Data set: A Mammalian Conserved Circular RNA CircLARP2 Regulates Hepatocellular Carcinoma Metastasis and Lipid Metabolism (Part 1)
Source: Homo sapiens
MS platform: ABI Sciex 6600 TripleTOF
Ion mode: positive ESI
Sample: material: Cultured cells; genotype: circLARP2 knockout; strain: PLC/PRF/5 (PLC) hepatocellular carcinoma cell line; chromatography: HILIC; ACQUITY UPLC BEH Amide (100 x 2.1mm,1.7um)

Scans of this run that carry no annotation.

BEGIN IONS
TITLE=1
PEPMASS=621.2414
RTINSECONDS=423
180.0795 999
621.2409 666
END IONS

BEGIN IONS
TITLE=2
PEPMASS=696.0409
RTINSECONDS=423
238.9649 666
332.9818 333
350.9942 333
408.0171 333
430.9649 333
523.0235 333
544.9803 999
545.0131 666
545.0262 666
582.3035 333
END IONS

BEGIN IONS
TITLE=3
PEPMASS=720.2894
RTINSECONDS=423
327.0416 250
453.0020 250
471.9914 250
674.0714 250
702.0915 999
702.1138 500
END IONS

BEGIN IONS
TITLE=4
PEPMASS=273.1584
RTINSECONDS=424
70.0625 999
142.0930 999
170.0570 999
END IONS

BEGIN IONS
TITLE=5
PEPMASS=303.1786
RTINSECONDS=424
70.0672 999
72.0787 500
84.0472 500
98.0960 999
103.1190 500
112.1144 500
125.0695 500
171.0682 500
175.1132 999
END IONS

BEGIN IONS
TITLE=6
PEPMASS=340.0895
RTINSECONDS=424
164.9359 999
178.0636 500
340.0939 500
END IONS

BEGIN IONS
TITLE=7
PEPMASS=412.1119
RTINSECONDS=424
104.1031 999
110.0292 333
136.0563 333
147.0689 333
184.0669 666
258.0972 333
320.0702 333
412.1088 333
END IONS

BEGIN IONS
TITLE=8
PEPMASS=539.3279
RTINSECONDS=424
295.1750 999
326.1627 999
END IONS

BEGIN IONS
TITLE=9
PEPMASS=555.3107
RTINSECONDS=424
70.0648 301
86.0911 150
161.1285 301
232.1562 150
232.1733 150
289.0101 150
329.2127 999
329.2382 749
395.1873 150
519.2668 150
END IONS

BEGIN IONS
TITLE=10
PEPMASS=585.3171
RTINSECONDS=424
70.0637 500
325.9952 500
359.2240 999
END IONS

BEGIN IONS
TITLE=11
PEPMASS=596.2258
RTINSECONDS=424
286.1505 145
596.2341 999
END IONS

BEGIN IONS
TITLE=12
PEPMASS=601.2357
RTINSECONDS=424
89.0630 500
180.0794 999
213.1262 500
354.9223 500
407.2111 500
519.0842 500
583.2666 999
END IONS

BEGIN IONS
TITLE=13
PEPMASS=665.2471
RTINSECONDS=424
136.0612 500
217.0749 500
360.1461 500
513.1241 500
525.0209 500
530.0331 999
530.0428 500
650.2068 500
665.2491 999
END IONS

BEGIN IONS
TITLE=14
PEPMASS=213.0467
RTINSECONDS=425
41.0365 200
69.0301 400
83.0595 200
84.0382 200
84.0472 200
84.0769 200
85.0797 200
95.0594 200
97.0301 999
110.0675 400
END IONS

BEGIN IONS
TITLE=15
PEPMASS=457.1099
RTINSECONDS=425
243.0771 333
252.1382 333
359.1442 666
377.1209 333
439.1069 999
457.1086 333
END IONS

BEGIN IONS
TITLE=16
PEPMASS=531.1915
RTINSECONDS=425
326.9958 172
327.1152 999
513.1816 172
END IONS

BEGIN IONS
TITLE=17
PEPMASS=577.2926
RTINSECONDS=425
70.0648 999
214.1224 999
351.1810 999
365.2094 999
END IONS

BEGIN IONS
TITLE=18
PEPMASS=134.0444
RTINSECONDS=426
43.0159 500
46.0281 500
74.0220 999
END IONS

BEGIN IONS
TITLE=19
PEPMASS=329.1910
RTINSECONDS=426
70.0578 407
84.0589 407
98.0599 271
98.9805 271
112.0862 271
114.0540 271
134.0672 271
136.0875 271
151.1010 407
197.1035 999
END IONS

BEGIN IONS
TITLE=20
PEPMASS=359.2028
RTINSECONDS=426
60.0472 333
70.0613 999
84.0511 666
84.0820 333
157.0926 999
175.1263 999
185.0903 666
185.1687 666
195.0905 666
329.1772 666
END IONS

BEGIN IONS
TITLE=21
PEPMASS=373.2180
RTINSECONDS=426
70.0649 999
155.0877 666
157.1014 666
198.1189 666
217.1227 666
241.1356 666
254.1550 999
254.1707 666
356.1971 666
373.2180 999
END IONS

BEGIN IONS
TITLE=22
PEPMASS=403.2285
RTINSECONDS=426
70.0590 500
155.0895 500
157.1049 500
158.0893 500
175.1189 999
201.1168 500
274.1746 500
385.2114 500
403.2257 999
END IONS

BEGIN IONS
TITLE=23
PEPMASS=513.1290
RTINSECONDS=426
177.0245 666
179.0477 333
206.0369 666
206.0571 666
208.0650 666
211.0145 333
231.0272 333
231.0571 333
384.0787 999
513.1307 666
END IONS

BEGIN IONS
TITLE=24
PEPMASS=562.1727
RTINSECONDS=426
70.0649 999
126.0474 333
127.0781 333
127.0845 333
133.0603 333
204.0790 333
443.1031 333
484.7243 333
545.1509 333
END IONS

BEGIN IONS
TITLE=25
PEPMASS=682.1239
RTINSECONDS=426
70.0672 250
348.0570 250
388.0879 250
416.0322 500
530.0237 749
530.0432 999
530.0884 250
665.0756 749
665.1009 999
665.1516 500
END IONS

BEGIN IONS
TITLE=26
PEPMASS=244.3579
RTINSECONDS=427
70.0672 999
72.0788 500
END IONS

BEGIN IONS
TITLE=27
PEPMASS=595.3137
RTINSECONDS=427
286.1531 92
546.1785 92
559.7594 92
595.3085 999
END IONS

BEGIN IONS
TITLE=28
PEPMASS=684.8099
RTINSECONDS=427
72.0811 102
263.1243 102
263.1540 204
339.1852 102
361.0350 102
430.0991 102
575.3055 102
607.2963 102
607.3310 102
684.8147 999
END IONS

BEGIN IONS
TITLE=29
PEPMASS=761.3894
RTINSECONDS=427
699.6773 999
END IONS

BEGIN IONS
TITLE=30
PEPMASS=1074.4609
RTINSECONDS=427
1073.9972 116
1074.1078 116
1074.2275 116
1074.4578 999
1074.4901 772
1074.5592 116
1074.6006 232
1074.6237 116
1074.7849 232
1074.8816 116
END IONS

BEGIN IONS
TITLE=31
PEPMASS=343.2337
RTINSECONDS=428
70.0589 500
71.0706 500
72.0775 999
84.0794 500
130.0848 500
150.1127 500
175.1132 500
186.0972 500
214.1326 500
215.1496 500
END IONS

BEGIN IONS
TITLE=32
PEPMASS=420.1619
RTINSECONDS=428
70.0636 333
104.1074 999
258.1129 666
284.1194 333
305.0730 333
END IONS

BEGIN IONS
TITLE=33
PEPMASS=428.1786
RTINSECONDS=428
84.0781 400
86.0950 200
110.0793 200
136.0628 400
137.0168 200
184.0708 999
215.1207 200
251.1529 200
411.2221 200
411.2620 200
END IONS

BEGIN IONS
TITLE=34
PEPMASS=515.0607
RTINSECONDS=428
120.0050 333
231.0313 333
271.0076 333
271.0376 999
289.0005 666
310.9846 333
311.0019 333
END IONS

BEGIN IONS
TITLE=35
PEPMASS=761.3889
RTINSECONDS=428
447.2240 118
761.3856 999
END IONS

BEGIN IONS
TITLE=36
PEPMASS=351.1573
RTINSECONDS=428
70.0625 999
85.0265 999
171.0535 999
174.0345 999
186.9185 999
214.1243 999
264.1280 999
END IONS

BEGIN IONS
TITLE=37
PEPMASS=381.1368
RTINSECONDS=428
160.0316 500
169.0488 500
182.0137 500
203.0423 500
234.0807 500
248.9086 500
252.0801 500
266.1026 999
266.1140 500
276.0764 500
END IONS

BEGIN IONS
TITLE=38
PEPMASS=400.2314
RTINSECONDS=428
70.0660 368
97.0287 552
102.0516 368
103.0577 552
110.0704 368
136.0661 736
156.0691 368
175.1207 368
250.0939 552
251.0994 999
END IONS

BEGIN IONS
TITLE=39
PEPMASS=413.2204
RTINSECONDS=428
70.0636 333
110.0704 999
141.1097 333
182.0269 333
185.0730 333
262.1130 333
267.0547 333
285.0581 666
285.0818 333
301.1390 333
END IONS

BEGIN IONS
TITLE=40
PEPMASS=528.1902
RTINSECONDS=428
59.0625 250
126.0473 250
138.0534 500
163.0625 250
168.0672 250
186.0742 500
204.0748 250
204.0889 999
510.1426 250
END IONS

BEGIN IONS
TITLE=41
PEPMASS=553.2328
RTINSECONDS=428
126.0584 500
204.0788 500
204.1069 500
213.0872 500
304.9748 999
370.9164 500
407.1827 500
END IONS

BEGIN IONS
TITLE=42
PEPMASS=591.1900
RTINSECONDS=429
204.0748 128
222.0827 64
235.0039 64
347.0194 64
366.1444 64
384.1418 64
445.1076 64
584.1425 128
584.1662 128
591.1905 999
END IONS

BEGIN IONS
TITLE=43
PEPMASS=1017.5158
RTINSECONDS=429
1016.9026 130
1017.0594 130
1017.4001 261
1017.4628 388
1017.5300 999
1017.5973 130
1017.7452 130
1017.7721 130
1017.8887 130
1017.9739 391
END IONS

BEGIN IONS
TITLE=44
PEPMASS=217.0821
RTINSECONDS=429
111.0397 999
111.0500 999
173.0792 500
END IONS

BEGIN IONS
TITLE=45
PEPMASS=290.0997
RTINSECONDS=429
46.0643 999
84.0768 666
84.0833 333
86.0533 333
97.0287 999
124.9391 666
144.0865 333
144.0967 333
END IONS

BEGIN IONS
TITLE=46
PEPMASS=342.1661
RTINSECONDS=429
69.0347 666
70.0625 999
97.0259 666
115.0345 333
116.0708 666
136.0579 333
148.9682 333
181.0954 999
209.0856 333
227.0735 666
END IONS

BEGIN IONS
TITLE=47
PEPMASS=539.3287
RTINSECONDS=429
155.0771 176
374.1331 176
418.0349 176
539.3358 999
END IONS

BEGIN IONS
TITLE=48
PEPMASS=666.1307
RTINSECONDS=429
302.0469 299
319.0628 199
398.0894 199
400.0066 199
497.1281 199
514.0125 297
514.0444 999
514.0667 496
514.1017 199
649.1108 868
END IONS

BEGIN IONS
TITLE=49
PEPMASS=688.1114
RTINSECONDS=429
70.0601 250
86.0924 250
250.0873 500
422.0092 500
522.0499 500
553.0732 500
644.2972 500
671.0826 749
683.8436 500
688.1202 999
END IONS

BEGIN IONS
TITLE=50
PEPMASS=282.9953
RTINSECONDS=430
70.0601 999
134.0638 999
238.1139 999
247.0895 999
END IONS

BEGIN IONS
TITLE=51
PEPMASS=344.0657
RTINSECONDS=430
70.0636 500
72.0763 500
72.0834 500
81.0305 500
86.0950 500
89.0709 999
133.0829 999
144.0612 500
150.0610 500
184.0668 999
END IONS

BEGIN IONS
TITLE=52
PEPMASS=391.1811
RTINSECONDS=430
84.0433 333
84.0794 666
88.0368 333
102.0544 333
129.0993 666
130.0767 333
130.0863 333
149.0214 999
237.9860 666
262.1447 666
END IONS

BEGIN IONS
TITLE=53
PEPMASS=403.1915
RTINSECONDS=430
70.0613 500
70.0695 500
102.0473 500
112.0845 500
116.0480 500
116.0677 500
144.0629 500
158.0927 999
175.1150 999
304.1629 999
END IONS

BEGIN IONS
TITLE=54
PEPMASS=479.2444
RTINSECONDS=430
70.0636 36
100.0471 36
104.0543 36
144.0679 36
158.0944 36
259.1365 72
276.1767 392
359.1918 72
359.2211 107
479.2386 999
END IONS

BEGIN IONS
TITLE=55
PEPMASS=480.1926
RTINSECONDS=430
126.0425 250
126.0599 250
139.0540 250
204.0768 250
233.1313 250
242.0658 500
250.1605 250
255.0583 250
276.1627 999
480.1927 500
END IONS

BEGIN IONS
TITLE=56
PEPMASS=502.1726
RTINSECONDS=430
70.0648 46
312.0906 46
382.1255 137
382.1502 46
397.1337 91
415.1064 46
415.1551 46
484.1362 91
484.1733 91
502.1693 999
END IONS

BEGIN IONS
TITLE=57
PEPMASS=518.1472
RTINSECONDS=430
389.2510 201
502.1787 201
518.1431 999
END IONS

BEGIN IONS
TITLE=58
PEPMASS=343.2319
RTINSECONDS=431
70.0625 91
71.0587 91
72.0811 999
116.0753 182
168.0581 91
211.1143 454
237.1284 91
240.2242 182
263.1423 272
END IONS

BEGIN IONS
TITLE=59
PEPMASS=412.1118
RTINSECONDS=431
60.0788 113
70.0613 113
86.0963 339
104.1017 452
104.1103 999
128.9493 113
184.0726 339
258.1084 339
299.0771 226
394.1124 226
END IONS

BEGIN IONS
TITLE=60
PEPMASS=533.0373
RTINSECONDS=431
70.0613 129
98.0598 129
124.9391 129
289.0172 999
362.9382 129
435.7210 129
END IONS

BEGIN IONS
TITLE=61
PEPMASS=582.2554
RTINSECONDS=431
158.0344 333
200.9393 666
250.0828 666
250.1028 666
263.1537 666
370.0536 999
407.1827 666
407.2110 999
453.2020 666
565.2546 666
END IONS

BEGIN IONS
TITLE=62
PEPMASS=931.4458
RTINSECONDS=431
928.4971 34
931.4453 999
END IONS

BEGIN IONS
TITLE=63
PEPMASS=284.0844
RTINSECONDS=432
86.0950 999
110.0689 500
138.0088 500
146.0260 500
155.0333 999
155.0491 500
END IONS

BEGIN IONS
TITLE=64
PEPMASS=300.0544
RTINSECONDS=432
45.0315 999
70.0660 500
89.0523 500
110.0689 500
112.0429 500
124.0328 500
131.0417 999
177.0225 500
END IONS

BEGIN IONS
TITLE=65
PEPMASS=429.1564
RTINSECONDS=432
116.0662 999
123.0442 500
123.0551 999
143.0308 500
166.0149 500
181.0972 500
185.0768 999
243.0923 999
314.1346 999
358.1114 999
END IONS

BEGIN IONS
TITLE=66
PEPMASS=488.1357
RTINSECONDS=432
129.0994 135
130.0511 135
244.1363 135
295.1000 135
368.0936 135
470.1275 135
471.1152 406
472.1864 135
488.1299 999
END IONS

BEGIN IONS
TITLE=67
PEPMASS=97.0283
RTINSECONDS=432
41.0391 999
END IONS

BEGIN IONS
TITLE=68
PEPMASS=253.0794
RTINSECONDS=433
60.0428 999
70.0624 999
81.0685 999
96.0731 999
98.9831 999
123.0582 999
END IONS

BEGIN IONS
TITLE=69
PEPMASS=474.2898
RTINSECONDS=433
60.0798 104
84.0794 207
171.1140 104
189.1594 207
295.0951 104
439.2566 104
457.1411 104
474.2894 999
END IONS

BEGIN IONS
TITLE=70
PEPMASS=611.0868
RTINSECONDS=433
112.0414 300
112.0503 450
147.0670 300
288.0408 450
288.0551 450
306.0553 749
500.0521 999
500.0741 450
593.0673 450
611.0828 450
END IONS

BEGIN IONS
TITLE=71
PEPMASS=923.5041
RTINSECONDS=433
876.0396 62
905.3576 62
920.5876 62
920.6388 62
923.4935 999
END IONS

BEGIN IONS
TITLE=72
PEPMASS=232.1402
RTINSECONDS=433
60.0559 47
68.0528 47
70.0672 999
71.0670 233
72.0847 47
84.0820 47
91.0607 47
133.0895 93
160.0761 140
161.0858 460
END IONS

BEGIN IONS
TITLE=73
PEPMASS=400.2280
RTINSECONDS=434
70.0625 400
102.0530 599
136.0661 599
175.1151 599
250.0829 799
250.0985 599
251.0839 599
251.1062 999
383.2089 599
400.2316 799
END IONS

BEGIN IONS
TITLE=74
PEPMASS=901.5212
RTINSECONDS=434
609.1952 999
609.2264 999
610.2153 999
832.0377 999
898.7156 999
898.7535 999
899.4993 999
END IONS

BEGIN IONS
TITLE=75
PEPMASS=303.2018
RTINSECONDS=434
59.0571 999
70.0648 999
103.0191 500
112.1143 500
116.0677 500
158.0838 500
175.1131 500
181.1028 500
227.1009 999
END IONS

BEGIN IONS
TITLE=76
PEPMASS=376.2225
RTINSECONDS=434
86.0884 999
129.1025 999
131.0835 999
172.0897 999
201.1106 999
358.2124 999
END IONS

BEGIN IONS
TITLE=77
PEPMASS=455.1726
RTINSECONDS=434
70.0648 666
123.0504 666
136.0562 333
243.0616 333
243.0966 333
340.1144 333
455.1664 999
END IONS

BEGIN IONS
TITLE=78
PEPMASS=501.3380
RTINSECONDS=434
70.0624 464
129.0961 310
137.0611 155
147.1148 155
169.0944 155
235.1158 155
260.1895 310
287.1067 155
341.1596 155
501.3383 999
END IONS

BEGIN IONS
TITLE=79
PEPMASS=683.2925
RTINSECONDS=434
70.0601 500
97.0286 500
327.1632 500
495.2122 500
511.2348 500
533.7631 500
580.0027 500
594.2795 999
661.3582 999
683.2848 999
END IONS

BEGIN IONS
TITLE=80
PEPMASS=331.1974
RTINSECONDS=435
70.0684 666
98.9818 333
129.1026 999
152.0628 333
157.0943 333
185.0807 333
197.0956 333
244.1628 333
244.1760 666
END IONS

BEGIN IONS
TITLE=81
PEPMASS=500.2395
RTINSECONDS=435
70.0625 250
136.0546 500
136.0612 250
251.1284 250
385.1616 500
385.1754 500
403.1747 250
403.1973 250
500.2411 999
END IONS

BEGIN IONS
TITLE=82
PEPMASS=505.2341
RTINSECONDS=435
130.0512 250
156.0692 250
220.0999 250
286.1624 250
329.1337 250
391.1944 500
487.2116 500
488.1861 749
488.2140 999
488.2295 500
END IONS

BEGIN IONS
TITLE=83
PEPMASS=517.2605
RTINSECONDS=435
127.0923 503
129.0930 251
129.1026 503
185.0903 503
200.1275 251
217.1184 251
256.1143 251
262.1381 503
262.1472 251
517.2610 999
END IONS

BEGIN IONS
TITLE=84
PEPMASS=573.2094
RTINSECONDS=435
70.0613 73
129.1106 147
451.2628 73
458.2780 147
458.3201 147
472.1347 147
472.1561 73
472.1714 73
511.2224 73
573.2039 999
END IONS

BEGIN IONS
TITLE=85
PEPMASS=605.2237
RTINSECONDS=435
459.1869 999
END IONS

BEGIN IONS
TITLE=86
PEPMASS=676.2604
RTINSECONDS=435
97.0245 71
136.0628 283
232.0898 213
428.0147 142
428.0438 283
524.0554 687
542.0349 142
542.0480 142
542.0775 213
676.2692 999
END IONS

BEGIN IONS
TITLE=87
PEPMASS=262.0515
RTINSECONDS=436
71.0716 75
76.0362 256
83.0567 75
84.0470 299
86.0935 198
97.0285 999
116.0312 75
130.0493 128
134.0441 90
184.9713 317
END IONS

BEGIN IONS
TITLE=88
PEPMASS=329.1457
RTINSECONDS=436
70.0623 85
84.0548 171
98.9802 85
122.0748 85
134.0701 314
136.0773 85
136.0888 317
151.0936 171
180.0791 128
197.1030 999
END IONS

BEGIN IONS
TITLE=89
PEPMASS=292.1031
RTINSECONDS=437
84.0419 999
96.0386 500
97.0257 500
118.0959 500
121.0198 500
126.0534 999
167.0320 500
168.0596 500
192.0518 500
END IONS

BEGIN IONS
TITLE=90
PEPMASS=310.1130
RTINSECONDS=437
69.0322 666
84.0406 999
84.0457 333
97.0271 333
102.0500 333
112.0487 333
114.0552 666
148.0569 666
226.0747 666
246.0917 666
END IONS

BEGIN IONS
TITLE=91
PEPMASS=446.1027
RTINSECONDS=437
70.0623 165
123.0455 165
126.0565 661
129.1023 330
138.0548 897
138.0647 999
144.0728 330
168.0651 496
186.0757 330
204.0885 826
END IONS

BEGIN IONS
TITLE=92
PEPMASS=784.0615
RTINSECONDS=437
136.0560 86
232.0786 86
269.1111 86
314.9665 86
348.0771 86
428.0254 129
546.0259 172
546.0521 172
564.0348 999
686.0967 172
END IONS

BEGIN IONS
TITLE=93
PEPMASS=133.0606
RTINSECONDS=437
45.0551 999
74.0256 999
END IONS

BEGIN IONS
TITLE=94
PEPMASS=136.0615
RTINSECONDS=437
65.0371 500
91.0512 999
92.0206 500
94.0387 500
119.0294 999
END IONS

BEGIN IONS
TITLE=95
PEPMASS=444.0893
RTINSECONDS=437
91.0378 113
97.0287 339
97.0342 113
136.0579 999
152.0628 226
178.0524 113
214.0811 226
232.0834 649
232.1048 226
264.1074 226
END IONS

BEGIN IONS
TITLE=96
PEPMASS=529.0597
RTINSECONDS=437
97.0287 999
123.0582 711
129.0930 142
130.0880 142
147.1029 142
193.0388 142
193.0603 142
232.0834 142
240.1262 142
276.1558 142
END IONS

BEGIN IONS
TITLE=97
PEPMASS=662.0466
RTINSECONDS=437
375.1531 999
450.0157 999
459.2320 999
540.0312 999
645.3071 999
653.8488 999
END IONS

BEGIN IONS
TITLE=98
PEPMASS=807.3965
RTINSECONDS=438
359.1573 500
557.2449 999
557.2715 999
587.0328 999
697.3480 500
790.3964 500
804.8781 500
END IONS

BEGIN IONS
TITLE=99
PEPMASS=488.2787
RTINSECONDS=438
72.0799 177
129.0962 531
156.0691 177
186.1183 999
199.1030 177
244.1320 177
261.1447 177
318.1724 531
318.1899 354
488.2822 531
END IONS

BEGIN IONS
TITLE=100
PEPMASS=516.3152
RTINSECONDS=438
84.0755 67
234.0871 67
351.2177 67
351.2388 67
474.1887 67
516.3185 999
END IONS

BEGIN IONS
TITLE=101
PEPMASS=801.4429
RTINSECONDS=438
450.0098 27
450.0336 27
555.3260 27
654.3663 27
801.4532 999
END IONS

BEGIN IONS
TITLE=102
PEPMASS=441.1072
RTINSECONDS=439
120.0405 999
146.0194 999
177.0302 999
263.0491 999
294.1115 999
END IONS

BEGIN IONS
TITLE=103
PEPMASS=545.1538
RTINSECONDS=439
71.0659 333
137.0597 333
212.0936 333
399.0772 333
399.1081 999
413.1709 666
413.1880 333
430.0320 333
430.0524 333
431.0233 333
END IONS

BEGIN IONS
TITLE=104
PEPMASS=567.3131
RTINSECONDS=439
76.0339 250
97.0246 250
165.1381 250
177.0283 250
213.1161 500
310.1651 999
337.1978 500
355.1953 500
438.1035 999
492.1125 500
END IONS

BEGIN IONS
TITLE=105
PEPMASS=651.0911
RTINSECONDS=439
112.0460 236
138.0617 118
144.0563 118
168.0601 118
186.0801 236
204.0850 614
288.0508 355
306.0361 473
482.0396 236
500.0560 999
END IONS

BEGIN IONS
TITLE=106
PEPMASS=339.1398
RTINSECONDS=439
97.0287 168
98.0571 84
108.0439 84
112.0847 84
126.0537 252
136.0613 999
138.0485 168
138.0568 252
144.0681 336
208.0995 168
END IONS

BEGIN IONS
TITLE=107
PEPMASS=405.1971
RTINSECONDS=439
84.0808 112
97.0274 999
102.0502 46
129.1059 116
130.0833 60
147.1082 158
258.1515 63
276.1630 46
387.1832 46
405.2006 86
END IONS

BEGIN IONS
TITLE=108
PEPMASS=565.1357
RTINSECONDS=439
126.0553 726
138.0551 999
144.0614 260
204.0910 260
231.0315 260
258.0477 260
260.0606 260
361.0696 433
436.0852 652
490.0945 431
END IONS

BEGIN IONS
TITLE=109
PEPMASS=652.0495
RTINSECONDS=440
204.0830 40
222.9129 40
288.0412 40
328.0105 120
346.0178 120
350.9942 80
368.9896 80
448.9793 999
501.0432 80
652.0575 296
END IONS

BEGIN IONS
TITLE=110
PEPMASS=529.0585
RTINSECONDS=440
69.0301 93
97.0259 999
123.0536 988
178.0637 93
219.0795 185
222.9044 93
222.9191 93
302.8730 185
415.0180 185
430.9648 185
END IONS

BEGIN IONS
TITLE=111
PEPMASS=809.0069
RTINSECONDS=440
97.0301 405
176.9815 53
227.0588 71
274.9685 88
292.9749 113
292.9846 88
307.0250 129
405.0081 999
484.9872 444
501.0272 71
END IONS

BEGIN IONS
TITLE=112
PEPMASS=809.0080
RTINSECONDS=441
97.0301 617
204.0809 148
227.0609 59
274.9639 187
292.9725 98
307.0299 99
307.0545 59
405.0081 999
484.9841 400
501.0367 59
END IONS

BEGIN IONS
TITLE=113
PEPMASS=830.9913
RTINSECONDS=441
426.9862 999
506.9517 37
830.9800 278
END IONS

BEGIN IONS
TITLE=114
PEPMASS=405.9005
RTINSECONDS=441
70.0625 157
84.0769 78
97.0259 999
98.0334 788
102.0474 78
113.0358 157
114.0210 78
130.0881 157
136.0546 157
194.1083 157
END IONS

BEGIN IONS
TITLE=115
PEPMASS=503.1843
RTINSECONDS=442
126.0568 999
138.0501 666
138.0584 333
162.0145 333
166.0549 666
168.0582 333
179.0419 333
186.0704 666
204.0609 333
264.0847 999
END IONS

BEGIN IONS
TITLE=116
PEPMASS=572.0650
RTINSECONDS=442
96.0401 250
97.0259 749
126.0537 500
138.0518 999
138.0600 500
163.0518 500
168.0691 999
227.1096 250
229.1258 250
295.0954 250
END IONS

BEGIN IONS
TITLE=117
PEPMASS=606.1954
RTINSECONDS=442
326.0943 999
END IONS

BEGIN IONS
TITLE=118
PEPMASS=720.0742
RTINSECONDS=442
96.0443 140
138.0485 140
144.0664 140
168.0691 140
186.0647 140
186.0896 281
204.0890 999
405.0024 140
END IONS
